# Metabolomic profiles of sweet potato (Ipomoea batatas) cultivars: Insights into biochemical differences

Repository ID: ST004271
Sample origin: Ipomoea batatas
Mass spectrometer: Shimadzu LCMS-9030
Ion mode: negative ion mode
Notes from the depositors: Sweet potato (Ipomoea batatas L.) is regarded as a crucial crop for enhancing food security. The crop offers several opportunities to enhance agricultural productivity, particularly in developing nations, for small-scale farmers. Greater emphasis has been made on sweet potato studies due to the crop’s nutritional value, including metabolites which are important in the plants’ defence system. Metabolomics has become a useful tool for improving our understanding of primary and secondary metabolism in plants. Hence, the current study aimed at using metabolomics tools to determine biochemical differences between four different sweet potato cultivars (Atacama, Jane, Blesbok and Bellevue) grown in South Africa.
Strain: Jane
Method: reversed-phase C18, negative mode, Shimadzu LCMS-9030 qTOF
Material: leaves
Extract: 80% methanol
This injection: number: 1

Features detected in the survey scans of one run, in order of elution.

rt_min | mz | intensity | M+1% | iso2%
4.44 | 671.238 | 9.9e2 | - | -
4.44 | 721.323 | 9.9e2 | - | -
4.44 | 487.382 | 2.2e3 | - | -
4.44 | 407.139 | 1.9e3 | - | -
4.44 | 929.462 | 1.1e3 | 73 | -
4.44 | 615.253 | 9.5e2 | - | -
4.44 | 281.107 | 1.5e3 | - | -
4.44 | 469.118 | 1.4e3 | - | -
4.44 | 613.246 | 9.9e2 | - | -
4.45 | 653.191 | 1.2e3 | - | -
4.45 | 413.089 | 3.5e3 | 32 | -
4.45 | 557.172 | 1.1e3 | - | -
4.45 | 675.275 | 1.1e3 | - | -
4.45 | 543.199 | 1.0e3 | - | -
4.45 | 643.278 | 2.8e3 | 46 | -
4.45 | 749.341 | 1.5e3 | 49 | -
4.46 | 659.329 | 1.6e3 | 39 | -
4.46 | 495.234 | 9.9e2 | - | -
4.46 | 685.289 | 3.1e3 | - | -
4.46 | 523.277 | 1.7e3 | - | -
4.46 | 441.250 | 1.8e3 | - | -
4.46 | 315.100 | 9.4e2 | - | -
4.47 | 533.297 | 1.4e3 | - | -
4.47 | 583.218 | 2.1e3 | - | -
4.47 | 581.228 | 1.8e3 | 43 | -
4.47 | 871.456 | 1.7e3 | 52 | -
4.48 | 971.487 | 1.8e3 | 50 | -
4.48 | 357.062 | 1.9e3 | 33 | -
4.48 | 730.283 | 1.8e3 | - | -
4.48 | 627.260 | 1.4e3 | - | -
4.48 | 554.231 | 1.1e3 | - | -
4.48 | 493.212 | 2.4e3 | - | -
4.48 | 383.139 | 1.6e3 | - | -
4.48 | 449.196 | 1.1e3 | - | -
4.48 | 490.268 | 1.1e3 | - | -
4.48 | 523.240 | 1.1e3 | - | -
4.49 | 803.317 | 1.5e3 | - | -
4.49 | 427.234 | 1.3e3 | - | -
4.49 | 488.393 | 1.2e3 | - | -
4.49 | 809.325 | 1.2e3 | - | -
4.49 | 419.229 | 2.1e3 | 21 | -
4.49 | 686.293 | 1.4e3 | - | -
4.49 | 515.219 | 1.2e3 | - | -
4.50 | 386.097 | 3.1e3 | 41 | -
4.50 | 423.068 | 1.6e3 | - | -
4.50 | 555.244 | 1.2e3 | - | -
4.50 | 509.237 | 1.2e3 | - | -
4.50 | 447.251 | 1.1e3 | - | -
4.50 | 225.150 | 1.1e3 | - | -
4.50 | 887.428 | 1.6e3 | 57 | -
4.50 | 357.193 | 1.0e3 | - | -
4.50 | 567.221 | 9.5e2 | - | -
4.50 | 491.287 | 3.0e3 | - | -
4.50 | 600.287 | 2.5e3 | - | -
4.50 | 538.106 | 2.2e3 | - | -
4.50 | 623.235 | 1.6e3 | - | -
4.50 | 499.159 | 1.2e3 | - | -
4.51 | 425.182 | 1.4e3 | - | -
4.51 | 444.233 | 1.4e3 | - | -
4.51 | 450.280 | 1.1e3 | - | -
4.51 | 909.412 | 9.9e2 | - | -
4.51 | 593.225 | 3.7e3 | 44 | -
4.51 | 515.267 | 2.5e3 | - | -
4.51 | 469.171 | 1.8e3 | 30 | -
4.51 | 487.379 | 1.5e3 | - | -
4.51 | 535.277 | 1.2e3 | - | -
4.51 | 225.067 | 1.2e3 | - | -
4.51 | 363.195 | 1.1e3 | - | -
4.52 | 825.299 | 1.5e3 | 58 | -
4.52 | 579.247 | 1.0e3 | - | -
4.52 | 467.187 | 2.3e3 | 29 | -
4.52 | 515.235 | 1.9e3 | - | -
4.52 | 209.095 | 1.6e3 | - | -
4.52 | 905.427 | 1.2e3 | 64 | -
4.53 | 631.334 | 1.0e3 | - | -
4.53 | 395.205 | 2.0e3 | - | -
4.53 | 448.235 | 1.4e3 | - | -
4.53 | 357.098 | 1.2e3 | - | -
4.53 | 885.420 | 9.4e2 | - | -
4.53 | 328.221 | 3.6e3 | - | -
4.53 | 317.107 | 9.6e2 | - | -
4.54 | 227.129 | 3.1e3 | 18 | -
4.54 | 920.445 | 3.0e3 | - | -
4.54 | 241.049 | 1.2e3 | - | -
4.54 | 449.276 | 3.4e3 | - | -
4.54 | 453.225 | 1.6e3 | - | -
4.54 | 193.087 | 1.1e3 | - | -
4.55 | 701.282 | 1.4e3 | - | -
4.55 | 551.212 | 1.1e3 | - | -
4.55 | 921.446 | 1.2e3 | - | -
4.55 | 643.241 | 1.2e3 | - | -
4.55 | 517.266 | 9.9e2 | - | -
4.56 | 507.224 | 1.3e3 | - | -
4.56 | 659.236 | 1.2e3 | - | -
4.56 | 657.287 | 1.2e3 | - | -
4.56 | 423.040 | 9.6e2 | - | -
4.57 | 515.250 | 2.5e3 | - | -
4.57 | 537.199 | 1.9e3 | 46 | -
4.58 | 515.283 | 2.0e3 | 31 | -
4.58 | 549.199 | 1.3e3 | - | -
